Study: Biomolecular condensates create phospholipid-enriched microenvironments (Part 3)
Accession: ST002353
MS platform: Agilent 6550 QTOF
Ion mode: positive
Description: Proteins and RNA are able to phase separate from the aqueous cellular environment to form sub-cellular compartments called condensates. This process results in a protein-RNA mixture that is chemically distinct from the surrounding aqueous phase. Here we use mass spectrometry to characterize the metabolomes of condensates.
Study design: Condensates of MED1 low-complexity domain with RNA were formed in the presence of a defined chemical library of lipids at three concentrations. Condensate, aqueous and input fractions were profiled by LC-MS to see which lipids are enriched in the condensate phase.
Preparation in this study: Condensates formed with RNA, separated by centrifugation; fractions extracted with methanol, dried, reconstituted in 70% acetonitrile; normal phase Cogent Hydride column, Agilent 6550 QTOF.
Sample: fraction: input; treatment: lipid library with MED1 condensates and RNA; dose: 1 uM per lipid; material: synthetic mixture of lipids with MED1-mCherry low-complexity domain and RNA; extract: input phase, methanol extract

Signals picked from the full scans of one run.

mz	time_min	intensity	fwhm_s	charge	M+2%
462.115	25.95	3.8e3	14	-	-
241.143	25.95	3.7e3	9	-	-
313.276	25.95	2.7e3	16	-	-
410.998	25.95	2.7e3	8	-	-
177.086	25.96	2.9e4	191	-	-
191.104	25.96	1.4e4	58	-	-
173.090	25.96	1.0e4	37	-	-
189.087	25.96	9.7e3	15	-	-
352.160	25.96	7.5e3	9	-	-
123.079	25.96	7.2e3	32	-	-
213.114	25.96	4.9e3	9	-	-
226.188	25.96	4.6e3	13	-	-
217.157	25.96	4.3e3	28	-	-
683.083	25.96	4.3e3	13	-	-
187.132	25.96	4.0e3	29	-	-
319.159	25.96	3.6e3	10	-	-
196.104	25.96	3.4e3	7	-	-
295.261	25.96	3.2e3	5	-	-
231.097	25.96	3.1e3	20	-	-
412.286	25.96	2.8e3	21	-	-
168.138	25.96	2.7e3	20	-	-
367.256	25.98	1.6e4	78	1	-
201.087	25.98	1.4e4	16	-	-
149.128	25.98	1.0e4	14	-	-
354.249	25.98	4.8e3	6	-	-
397.268	25.98	4.4e3	25	-	-
42.032	25.98	2.8e3	23	-	-
198.158	26.00	2.9e4	11	-	-
337.211	26.00	1.4e4	34	-	-
143.115	26.00	1.1e4	20	-	-
225.052	26.00	8.3e3	12	-	-
349.305	26.00	7.1e3	24	-	-
390.991	26.00	5.7e3	9	-	-
130.097	26.00	5.5e3	14	-	-
177.132	26.00	4.9e3	10	-	-
347.297	26.00	4.9e3	27	-	-
425.301	26.00	4.5e3	14	-	-
331.129	26.01	4.2e4	11	-	-
184.144	26.01	4.0e4	9	-	-
88.111	26.01	3.7e4	5	-	-
116.142	26.01	3.2e4	5	-	-
369.009	26.01	3.1e4	5	-	-
178.122	26.01	3.1e4	5	-	-
192.138	26.01	2.7e4	5	-	-
124.111	26.01	2.7e4	5	-	-
130.158	26.01	2.6e4	6	-	-
176.139	26.01	2.5e4	21	-	-
383.025	26.01	2.2e4	5	-	-
263.105	26.01	2.1e4	13	-	-
206.140	26.01	2.0e4	4	-	-
461.358	26.01	1.9e4	36	1	-
38.961	26.01	1.7e4	9	-	-
110.095	26.01	1.5e4	5	-	-
139.122	26.01	1.4e4	4	-	-
136.939	26.01	1.2e4	4	-	-
97.074	26.01	1.1e4	4	-	-
406.965	26.01	1.0e4	3	-	-
129.100	26.01	9.8e3	19	-	-
242.284	26.01	9.6e3	5	-	-
119.119	26.01	7.6e3	5	-	-
317.114	26.01	7.3e3	6	-	-
289.190	26.01	6.8e3	13	-	-
147.112	26.01	6.4e3	10	-	-
699.058	26.01	6.3e3	5	-	-
212.173	26.01	6.2e3	8	-	-
261.159	26.01	6.1e3	9	-	-
128.081	26.01	5.8e3	5	-	-
383.964	26.01	5.6e3	8	-	-
371.008	26.01	5.4e3	7	-	-
208.133	26.01	5.4e3	4	-	-
713.072	26.01	4.9e3	5	-	-
101.105	26.01	4.7e3	4	-	-
299.196	26.01	4.6e3	7	-	-
234.151	26.01	4.5e3	6	-	-
86.094	26.03	4.1e4	4	-	-
113.106	26.03	3.1e4	5	-	-
350.267	26.03	2.4e4	4	-	-
398.288	26.03	1.9e4	4	-	-
122.095	26.03	1.5e4	9	-	-
121.050	26.03	9.5e3	54	-	-
675.116	26.03	8.7e3	9	-	-
162.127	26.03	8.7e3	3	-	-
119.087	26.03	8.1e3	52	-	-
411.285	26.03	6.8e3	43	-	-
151.120	26.03	3.6e3	5	-	-
348.072	26.03	3.4e3	10	-	-
330.226	26.05	3.7e4	4	-	-
324.216	26.05	2.5e4	5	-	-
271.203	26.05	2.3e4	8	-	-
71.058	26.05	2.2e4	3	-	-
354.260	26.05	1.9e4	8	-	-
298.235	26.05	1.8e4	5	-	-
661.100	26.05	1.3e4	10	-	-
358.250	26.05	1.3e4	9	-	-
274.202	26.05	7.2e3	15	-	-
395.254	26.05	6.4e3	6	-	-
357.242	26.06	2.2e4	15	-	-
645.125	26.06	1.7e4	20	-	-
659.140	26.06	1.0e4	12	-	-
355.224	26.06	7.9e3	42	-	-
